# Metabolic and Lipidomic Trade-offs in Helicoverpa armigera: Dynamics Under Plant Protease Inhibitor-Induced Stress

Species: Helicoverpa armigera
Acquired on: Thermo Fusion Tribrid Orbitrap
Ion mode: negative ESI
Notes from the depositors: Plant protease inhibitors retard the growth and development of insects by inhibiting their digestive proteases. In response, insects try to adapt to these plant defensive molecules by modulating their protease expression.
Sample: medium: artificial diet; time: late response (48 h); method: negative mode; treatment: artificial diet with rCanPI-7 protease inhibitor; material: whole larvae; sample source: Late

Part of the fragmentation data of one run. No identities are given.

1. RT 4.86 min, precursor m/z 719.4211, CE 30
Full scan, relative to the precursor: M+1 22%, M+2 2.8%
strong (>30%): 650.6297 524.1113 522.1102 514.9344 405.6967 338.3536 323.0964 312.9797 269.7420 242.9436 174.9559 127.0511 110.8966 107.9902

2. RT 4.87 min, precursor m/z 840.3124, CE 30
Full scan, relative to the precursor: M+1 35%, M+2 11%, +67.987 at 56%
strong (>30%): 112.9855
medium (5-30%): 778.3877 446.0760 407.4935 407.4551 233.2756 180.9728 151.0173 90.1283

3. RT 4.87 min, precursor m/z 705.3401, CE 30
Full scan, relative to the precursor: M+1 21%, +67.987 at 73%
strong (>30%): 112.9855
medium (5-30%): 540.5135 501.8792 409.2487 391.7137 322.9754 302.1405 261.8733 175.0398 95.0216

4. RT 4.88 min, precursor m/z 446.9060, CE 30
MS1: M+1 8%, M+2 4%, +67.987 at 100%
strong (>30%): 174.9561
medium (5-30%): 242.9431
weak (<5%): 406.3063 339.0586 310.7583 305.8998 291.3401 224.8363 196.0032 146.9612 107.0240

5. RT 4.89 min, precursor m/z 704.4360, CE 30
strong (>30%): 658.4300 112.9855
medium (5-30%): 440.2646 439.2612 438.2593 349.2291 277.1817
weak (<5%): 674.6221 510.0436 435.2527 332.8949 312.8518 279.1859

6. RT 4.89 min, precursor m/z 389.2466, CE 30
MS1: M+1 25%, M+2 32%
strong (>30%): 340.4004 326.9914 295.0079 250.0341 139.9602

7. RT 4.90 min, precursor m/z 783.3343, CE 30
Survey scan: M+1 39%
strong (>30%): 126.9050
medium (5-30%): 666.0939 645.8997 465.9390 306.9192 269.3014 238.9319 146.8363 116.9287
weak (<5%): 112.9851

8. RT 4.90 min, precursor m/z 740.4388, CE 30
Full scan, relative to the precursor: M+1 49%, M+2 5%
strong (>30%): 660.0447 566.4481 478.7820 458.3282 312.1996 304.7709 169.8040 126.1264 84.0089

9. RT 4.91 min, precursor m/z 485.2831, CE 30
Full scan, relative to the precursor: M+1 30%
strong (>30%): 485.2828
weak (<5%): 452.5077 405.4726 314.9794 212.9629 133.1120 128.1239 113.0398 112.9855 90.9795

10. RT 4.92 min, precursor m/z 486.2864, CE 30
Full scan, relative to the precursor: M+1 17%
strong (>30%): 486.2861
weak (<5%): 426.4053 365.9772 353.6636 262.9186 192.0917 172.9266 162.0245 129.9756

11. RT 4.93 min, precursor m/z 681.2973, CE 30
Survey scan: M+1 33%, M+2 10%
strong (>30%): 681.2961 653.3033 519.8301 296.6870 235.1355 79.9340
medium (5-30%): 370.8267 232.9570 118.0956

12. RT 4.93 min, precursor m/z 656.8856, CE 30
strong (>30%): 438.2580 437.2548 348.2263 347.2229 278.1844 277.1811
medium (5-30%): 396.2473 395.2437 260.1737 259.1703 248.9608 219.0876 206.1632 205.1600 180.9730 177.0764 112.9855
weak (<5%): 450.2571 449.2548 437.2202 422.3518 176.0697

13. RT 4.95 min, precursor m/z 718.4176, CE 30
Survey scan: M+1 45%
strong (>30%): 643.9979 528.6437 491.1585 484.7883 409.1389 359.8848 301.6688 266.1838 79.0055 77.9866

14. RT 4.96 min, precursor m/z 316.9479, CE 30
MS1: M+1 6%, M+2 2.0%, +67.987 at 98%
strong (>30%): 112.9855
weak (<5%): 180.9215

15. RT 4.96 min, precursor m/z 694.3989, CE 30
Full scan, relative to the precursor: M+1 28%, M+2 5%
strong (>30%): 656.4249
medium (5-30%): 658.4293 480.3772 438.2567 437.2547 436.9144 412.7077 347.2236 278.1855 277.1817 220.0117 143.9431 140.0408 135.8487 127.0169 102.9566 91.8738

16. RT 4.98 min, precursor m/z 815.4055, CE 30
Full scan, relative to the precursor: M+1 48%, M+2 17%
strong (>30%): 158.9754 100.9335
weak (<5%): 453.9277 437.3708 295.0480 218.1972 123.8501 115.9206 99.9256

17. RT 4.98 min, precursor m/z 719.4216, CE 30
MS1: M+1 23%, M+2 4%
strong (>30%): 301.9429 242.9430 237.0188 231.0047 174.9560 173.2027 172.8282 112.9851

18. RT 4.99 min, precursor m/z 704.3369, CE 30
strong (>30%): 658.4316 112.9855
medium (5-30%): 499.7459 440.2640 439.2586 438.2568 409.6531 349.2296 280.0800 279.1863 278.1835
weak (<5%): 103.9608

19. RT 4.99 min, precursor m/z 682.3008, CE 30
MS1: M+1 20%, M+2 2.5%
strong (>30%): 682.3020 654.3041 409.3455 334.2298 327.9906 246.0157 144.9799 111.0525 99.0850

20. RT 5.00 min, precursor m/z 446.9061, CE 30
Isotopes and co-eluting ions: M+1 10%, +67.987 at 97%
strong (>30%): 174.9561
medium (5-30%): 242.9438
weak (<5%): 430.0225 215.7881 174.9318 146.9610 132.8352 87.8866

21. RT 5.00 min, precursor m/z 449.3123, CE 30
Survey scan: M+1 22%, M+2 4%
strong (>30%): 244.8987 244.8865 229.8602 202.2250

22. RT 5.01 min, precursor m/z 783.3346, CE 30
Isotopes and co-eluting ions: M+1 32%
strong (>30%): 126.9050
medium (5-30%): 238.9317 112.9856
weak (<5%): 743.4969 603.8930 594.1170 407.3532 300.0684 257.8242 250.9286 205.9254 130.9544 117.0038 100.9056 90.0064

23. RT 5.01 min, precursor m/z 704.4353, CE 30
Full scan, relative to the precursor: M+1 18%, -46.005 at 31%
strong (>30%): 658.4297 112.9855
medium (5-30%): 694.7928 479.2942 440.2614 439.2610 438.2594 295.1544 277.1815 116.9119

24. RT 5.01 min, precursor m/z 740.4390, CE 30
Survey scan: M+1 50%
strong (>30%): 409.0852 345.9792 84.0088 83.0247
medium (5-30%): 356.6781 293.9858 192.7796 161.1306 116.9579 105.8900

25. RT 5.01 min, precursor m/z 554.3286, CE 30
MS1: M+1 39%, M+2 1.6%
strong (>30%): 327.1269
medium (5-30%): 283.1370 116.9285
weak (<5%): 517.9276 486.2841 485.0238 309.1164 269.2479 265.1271 258.9643 239.9362 203.1760 129.9753 124.9295 100.9333

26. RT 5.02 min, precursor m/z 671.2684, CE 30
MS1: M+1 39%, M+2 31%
strong (>30%): 652.3790 456.8272 351.0300 316.6586 163.9993 142.9873 104.1293

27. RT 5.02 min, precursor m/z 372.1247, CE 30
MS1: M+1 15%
strong (>30%): 327.1268 116.9284 100.9335 99.9257
medium (5-30%): 283.1373 265.1263 145.9305 144.9230 84.9384
weak (<5%): 338.2067 309.1158 101.9407

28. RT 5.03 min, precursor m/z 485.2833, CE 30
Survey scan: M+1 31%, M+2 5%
strong (>30%): 485.2828
weak (<5%): 173.4872

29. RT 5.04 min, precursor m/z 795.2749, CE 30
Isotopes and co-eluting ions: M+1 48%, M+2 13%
strong (>30%): 158.9755 100.9335
medium (5-30%): 139.0066
weak (<5%): 347.8641 306.3365 174.9554 151.9601 115.9206 86.0104 76.0760

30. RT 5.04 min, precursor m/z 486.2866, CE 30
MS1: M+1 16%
strong (>30%): 486.2861
weak (<5%): 408.1904 188.8433 171.8350 164.0957 118.0736 109.0147 80.9109

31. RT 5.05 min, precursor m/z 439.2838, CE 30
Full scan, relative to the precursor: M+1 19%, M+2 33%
strong (>30%): 425.4763 271.2152 229.2079 180.1464 166.9239 161.0562 126.0602 106.0899
medium (5-30%): 335.2752 229.0556 165.0161 122.1123

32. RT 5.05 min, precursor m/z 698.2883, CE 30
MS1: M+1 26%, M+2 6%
strong (>30%): 547.2192 454.7624 408.1664 317.1719 185.1096 174.9557 127.1538 78.9095 78.0261

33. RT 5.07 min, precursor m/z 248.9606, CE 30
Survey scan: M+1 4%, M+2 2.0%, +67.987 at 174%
strong (>30%): 112.9855
medium (5-30%): 173.4911
weak (<5%): 192.5037 173.4819 153.8931 126.4648

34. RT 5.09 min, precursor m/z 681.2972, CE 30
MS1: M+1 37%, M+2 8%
strong (>30%): 681.2960 653.3023 591.6947 577.7470 499.6996 494.5254 453.4803 447.1349 416.7401 355.9847 326.0730 285.2237 222.7717 160.9465 113.0282

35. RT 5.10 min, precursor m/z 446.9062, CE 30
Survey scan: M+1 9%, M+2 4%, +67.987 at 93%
strong (>30%): 174.9560
medium (5-30%): 242.9430
weak (<5%): 179.1895 158.9780 157.0256 146.9608 112.9422

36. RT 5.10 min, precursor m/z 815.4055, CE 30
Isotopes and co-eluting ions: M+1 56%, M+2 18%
strong (>30%): 158.9755 100.9335
weak (<5%): 655.7921 606.2261 367.7950 366.0434 242.7226 178.8334 170.9662 135.9969 115.9198

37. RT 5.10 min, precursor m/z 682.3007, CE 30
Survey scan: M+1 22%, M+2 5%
strong (>30%): 679.4148 505.5934 452.4140 447.2274 226.9031 176.0545 172.9108 150.8780

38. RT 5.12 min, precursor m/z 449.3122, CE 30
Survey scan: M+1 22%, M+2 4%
strong (>30%): 344.3961 255.2331 244.8988 180.9233 138.1505

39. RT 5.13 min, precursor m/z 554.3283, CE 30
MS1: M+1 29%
strong (>30%): 327.1268
medium (5-30%): 486.2854 283.1361 116.9283
weak (<5%): 327.1489 290.2192 269.2474 215.7699 129.9755 100.9332

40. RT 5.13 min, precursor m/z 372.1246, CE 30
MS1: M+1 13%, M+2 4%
strong (>30%): 327.1269 116.9284 100.9335 99.9257
medium (5-30%): 283.1367 145.9306 144.9236
weak (<5%): 265.1268 240.2169 165.1990 158.1975 129.8395 84.9387

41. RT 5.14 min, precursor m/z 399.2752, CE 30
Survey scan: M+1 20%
strong (>30%): 196.1920 195.1850 148.9184 143.1208 119.1309

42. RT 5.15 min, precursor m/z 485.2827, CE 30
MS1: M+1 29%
strong (>30%): 485.2828
weak (<5%): 294.0453 83.8657

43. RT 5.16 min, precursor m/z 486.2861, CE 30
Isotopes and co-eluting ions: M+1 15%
strong (>30%): 486.2861
weak (<5%): 309.0569 249.1174 202.1060 190.0591 129.9753 109.9346 75.0774

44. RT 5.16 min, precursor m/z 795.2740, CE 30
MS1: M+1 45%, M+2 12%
strong (>30%): 158.9756 100.9335
medium (5-30%): 511.9181 332.9695 252.7297 139.0069
weak (<5%): 176.0583 77.0264

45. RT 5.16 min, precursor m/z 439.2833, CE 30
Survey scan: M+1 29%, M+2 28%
strong (>30%): 173.4906 166.9241
medium (5-30%): 295.0359 138.4165

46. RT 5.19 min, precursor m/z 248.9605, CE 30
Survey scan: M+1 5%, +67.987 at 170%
strong (>30%): 112.9855
medium (5-30%): 173.4886
weak (<5%): 177.0101 168.5524 157.7198 153.7213 116.2788 110.2173 102.6512 86.5171

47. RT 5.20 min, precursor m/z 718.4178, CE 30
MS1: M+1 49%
strong (>30%): 664.0530 407.4627 324.0255 312.2571 131.0757 106.9206 92.0177 89.1187

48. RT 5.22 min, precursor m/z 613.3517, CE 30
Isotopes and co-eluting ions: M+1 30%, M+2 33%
strong (>30%): 507.5853 347.7280 325.2466 255.1475 143.9408 95.0690

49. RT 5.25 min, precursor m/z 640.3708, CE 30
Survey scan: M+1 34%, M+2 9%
strong (>30%): 614.5710 605.9282 497.7228 489.4002 441.9783 170.7926 152.9860 136.9604 93.9609

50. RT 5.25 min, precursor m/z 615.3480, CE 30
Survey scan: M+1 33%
strong (>30%): 565.9320 501.2874 426.8180 411.3247 193.9571 120.9815

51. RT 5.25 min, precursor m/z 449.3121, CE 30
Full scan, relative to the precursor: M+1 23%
strong (>30%): 440.4361 391.8641 314.0015 244.8988 112.0308 76.0175

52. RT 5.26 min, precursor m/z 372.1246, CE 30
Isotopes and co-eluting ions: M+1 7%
strong (>30%): 327.1268 100.9335 99.9257
medium (5-30%): 311.7849 291.1251 283.1364 218.1163 183.0074 156.8830 145.9302 144.9233 129.1121 116.9282 100.0713 84.9383

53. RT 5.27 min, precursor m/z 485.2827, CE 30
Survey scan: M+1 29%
strong (>30%): 485.2829
weak (<5%): 375.2583 349.6883 313.7326 254.3011 112.9853 90.8707 83.0467

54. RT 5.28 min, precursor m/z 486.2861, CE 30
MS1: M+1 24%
strong (>30%): 486.2861
medium (5-30%): 173.4852
weak (<5%): 201.4471 181.7388 157.7923 135.8683 128.9136 81.1191 79.3672

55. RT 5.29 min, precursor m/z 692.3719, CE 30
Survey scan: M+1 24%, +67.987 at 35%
strong (>30%): 656.4229 112.9856
medium (5-30%): 449.2124 351.0335 91.9464

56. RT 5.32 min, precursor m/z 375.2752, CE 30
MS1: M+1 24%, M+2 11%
strong (>30%): 102.9567
medium (5-30%): 112.9853 96.9693 78.9588

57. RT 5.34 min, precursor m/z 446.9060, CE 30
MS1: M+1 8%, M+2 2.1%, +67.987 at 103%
strong (>30%): 174.9561
medium (5-30%): 242.9438
weak (<5%): 365.6947 340.9071 297.1959 242.8663 158.9782 146.9611 129.9239

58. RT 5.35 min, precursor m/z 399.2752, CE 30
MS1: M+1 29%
strong (>30%): 148.8488 148.8302
medium (5-30%): 302.6909 174.8057 155.1282 148.8073 123.9003 90.9416

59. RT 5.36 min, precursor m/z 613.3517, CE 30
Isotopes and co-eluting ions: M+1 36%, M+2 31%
strong (>30%): 553.1335 349.1298 346.9912 312.1307 177.8107 112.1318 105.0460 75.9124

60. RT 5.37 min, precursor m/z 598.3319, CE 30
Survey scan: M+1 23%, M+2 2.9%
strong (>30%): 342.3400 312.0479 249.7670 164.8872 151.0396
